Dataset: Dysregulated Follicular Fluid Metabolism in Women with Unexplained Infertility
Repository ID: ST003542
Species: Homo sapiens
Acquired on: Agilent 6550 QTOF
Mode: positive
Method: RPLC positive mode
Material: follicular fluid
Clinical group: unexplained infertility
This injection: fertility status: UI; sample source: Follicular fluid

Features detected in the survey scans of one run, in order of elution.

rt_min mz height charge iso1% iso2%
0.19 141.9580 4.4e2 - - -
0.19 253.1067 4.2e2 - - -
0.19 182.0641 4.1e2 - - -
0.21 103.0381 3.9e2 - - -
0.22 126.0640 4.5e2 - - -
0.24 193.0476 4.2e2 - - -
0.24 188.0697 3.6e2 - - -
0.26 238.0578 5.9e2 - - -
0.26 240.0834 5.2e2 - - -
0.26 133.0675 3.9e2 - - -
0.26 418.6590 2.9e2 - - -
0.27 148.0413 6.5e2 - - -
0.27 120.0534 6.4e2 - - -
0.31 237.1468 6.0e2 - - -
0.31 201.1004 4.3e2 - - -
0.31 279.1568 4.0e2 - - -
0.33 146.0690 7.5e2 - - -
0.33 161.0696 5.4e2 - - -
0.33 237.0625 5.1e2 - - -
0.35 137.0432 6.0e2 - - -
0.35 142.9825 5.0e2 - - -
0.35 119.9905 3.1e2 - - -
0.36 190.0497 4.5e2 - - -
0.36 510.8360 4.1e2 - - -
0.36 164.0517 3.9e2 - - -
0.36 544.5890 3.0e2 - - -
0.38 163.1115 4.7e2 - - -
0.38 202.0462 3.9e2 - - -
0.38 223.0602 3.3e2 - - -
0.40 146.0594 6.8e2 - - -
0.40 150.0551 5.3e2 - - -
0.40 129.1013 4.5e2 - - -
0.40 143.0832 3.7e2 - - -
0.40 173.0578 3.7e2 - - -
0.40 596.5289 3.0e2 - - -
0.41 281.2463 4.1e2 - - -
0.41 244.1034 3.8e2 - - -
0.41 191.0818 3.5e2 - - -
0.41 482.6330 3.4e2 - - -
0.43 181.0612 7.1e2 - - -
0.43 126.0605 4.2e2 - - -
0.45 189.0897 4.0e2 - - -
0.45 211.0885 3.7e2 - - -
0.45 174.0544 3.6e2 - - -
0.46 157.0689 8.5e2 - - -
0.46 161.0588 8.3e2 - - -
0.46 145.0665 7.1e2 - - -
0.46 133.0649 5.2e2 - - -
0.46 134.0602 5.1e2 - - -
0.46 215.0875 4.8e2 - - -
0.46 189.0659 4.0e2 - - -
0.46 438.8366 3.3e2 - - -
0.50 151.0389 4.9e2 - - -
0.50 331.2240 3.3e2 - - -
0.52 236.1274 4.3e2 - - -
0.52 102.0547 3.6e2 - - -
0.52 193.0838 3.5e2 - - -
0.52 192.9269 3.1e2 - - -
0.55 208.9540 3.0e2 - - -
0.57 229.0841 8.1e2 - - -
0.57 240.0842 4.6e2 - - -
0.57 207.0785 4.4e2 - - -
0.57 199.0900 3.7e2 - - -
0.59 108.0670 1.4e3 - - -
0.59 198.0911 5.4e2 - - -
0.59 134.0675 4.6e2 - - -
0.59 316.9369 4.3e2 - - -
0.59 370.3527 3.7e2 - - -
0.59 133.9744 3.6e2 - - -
0.59 196.8630 3.6e2 - - -
0.59 243.9239 3.5e2 - - -
0.59 124.0831 3.0e2 - - -
0.59 169.1211 2.9e2 - - -
0.60 146.0639 7.4e2 - - -
0.60 160.0529 7.0e2 - - -
0.60 188.0691 4.3e2 - - -
0.62 126.0548 4.8e2 - - -
0.62 331.2239 3.7e2 - - -
0.62 476.6183 3.0e2 - - -
0.62 538.5721 2.8e2 - - -
0.64 120.0894 8.0e2 - - -
0.64 201.0736 5.6e2 - - -
0.64 103.0537 5.3e2 - - -
0.64 237.0609 5.0e2 - - -
0.64 180.0663 5.0e2 - - -
0.65 227.0750 4.7e2 - - -
0.65 140.0686 4.7e2 - - -
0.65 173.0581 4.3e2 - - -
0.65 161.0952 3.3e2 - - -
0.69 142.9830 3.3e2 - - -
0.70 115.0755 5.4e2 - - -
0.70 255.0458 3.8e2 - - -
0.72 251.1987 4.8e2 - - -
0.72 162.0523 4.3e2 - - -
0.74 147.0528 1.2e3 - - -
0.74 166.0495 7.4e2 - - -
0.74 201.0999 5.5e2 - - -
0.75 128.0686 6.0e2 - - -
0.75 140.9857 5.6e2 - - -
0.75 174.0547 4.7e2 - - -
0.75 258.8155 3.1e2 - - -
0.77 149.0692 9.3e2 - - -
0.77 202.1784 4.2e2 - - -
0.79 144.0638 6.1e2 - - -
0.79 145.0419 4.5e2 - - -
0.79 182.0154 3.4e2 - - -
0.80 119.1050 1.8e3 - - -
0.80 148.0401 6.2e2 - - -
0.80 166.0856 4.0e2 - - -
0.82 111.0798 3.9e3 - - -
0.82 265.0597 3.9e2 - - -
0.82 422.6788 3.4e2 - - -
0.84 114.0626 7.1e2 - - -
0.84 154.1310 3.8e2 - - -
0.84 139.9861 3.6e2 - - -
0.84 225.1475 3.2e2 - - -
0.84 197.1156 2.9e2 - - -
0.85 161.0375 5.5e2 - - -
0.85 146.9942 4.5e2 - - -
0.85 540.5907 3.0e2 - - -
0.89 189.9907 5.8e2 - - -
0.89 134.0603 5.1e2 - - -
0.89 181.0609 4.9e2 - - -
0.89 209.1519 4.3e2 - - -
0.89 211.0894 4.3e2 - - -
0.89 169.1211 3.7e2 - - -
0.89 478.6150 3.4e2 - - -
0.89 176.1026 3.0e2 - - -
0.90 135.0529 1.7e3 - - -
0.90 180.0681 5.6e2 - - -
0.90 155.1064 5.3e2 - - -
0.90 153.0615 5.1e2 - - -
0.90 227.0764 4.5e2 - - -
0.90 374.9783 4.0e2 - - -
0.90 155.0359 3.7e2 - - -
0.90 279.2301 3.4e2 - - -
0.90 482.6347 3.2e2 - - -
0.90 205.0484 3.1e2 - - -
0.90 362.6981 3.1e2 - - -
0.90 253.1441 2.9e2 - - -
0.90 259.0544 2.8e2 - - -
0.92 255.1053 4.5e2 - - -
0.92 326.2922 4.3e2 - - -
0.92 594.5318 2.9e2 - - -
0.94 120.0476 8.3e2 - - -
0.94 149.0625 8.2e2 - - -
0.94 162.0644 6.0e2 - - -
0.94 164.0519 3.7e2 - - -
0.94 175.0168 3.5e2 - - -
0.94 484.6319 3.4e2 - - -
0.94 268.0043 3.2e2 - - -
0.94 370.3511 3.0e2 - - -
0.95 434.8552 3.8e2 - - -
0.97 162.0530 6.0e2 - - -
0.97 276.9772 5.6e2 - - -
0.97 151.0392 5.0e2 - - -
0.99 125.1054 6.6e2 - - -
0.99 167.0697 5.5e2 - - -
1.00 145.0663 7.2e2 - - -
1.00 129.1015 3.8e2 - - -
1.00 255.2300 2.7e2 - - -
1.02 239.0513 3.4e3 - - -
1.06 116.9943 5.7e3 - - -
1.06 185.0648 4.7e3 - - -
1.06 118.9907 3.1e3 - - -
1.06 172.0569 2.8e3 - - -
1.06 114.0153 2.4e3 - - -
1.06 117.9925 1.8e3 - - -
1.06 129.0208 1.5e3 - - -
1.06 128.0237 1.5e3 - - -
1.06 233.0770 9.3e2 - - -
1.06 206.9855 4.7e2 - - -
1.10 365.1036 6.3e3 1 18 -
1.10 198.0962 5.0e3 - - -
1.10 162.0744 1.6e3 - - -
1.15 413.2629 1.7e3 - - -
1.15 225.1079 1.3e3 - - -
1.22 219.0249 5.8e3 - - -
1.22 130.0860 4.7e3 - - -
1.22 181.1072 3.5e3 - - -
1.22 249.0593 3.0e3 - - -
1.22 157.0811 3.0e3 - - -
1.22 261.1285 2.1e3 - - -
1.22 158.0900 1.8e3 - - -
1.22 169.0934 1.4e3 - - -
1.22 170.0586 1.4e3 - - -
1.22 169.0359 1.3e3 - - -
1.22 165.0534 9.9e2 - - -
1.22 197.0772 9.2e2 - - -
1.22 193.0836 9.0e2 - - -
1.22 123.0435 7.2e2 - - -
1.22 309.1282 4.7e2 - - -
1.30 239.1043 6.7e3 - - -
1.30 137.0456 4.6e3 - - -
1.30 205.0956 3.7e3 - - -
1.30 133.0309 2.5e3 - - -
1.30 150.0574 2.4e3 - - -
1.30 262.1272 1.7e3 - - -
1.30 161.1278 1.7e3 - - -
1.30 268.1016 1.3e3 - - -
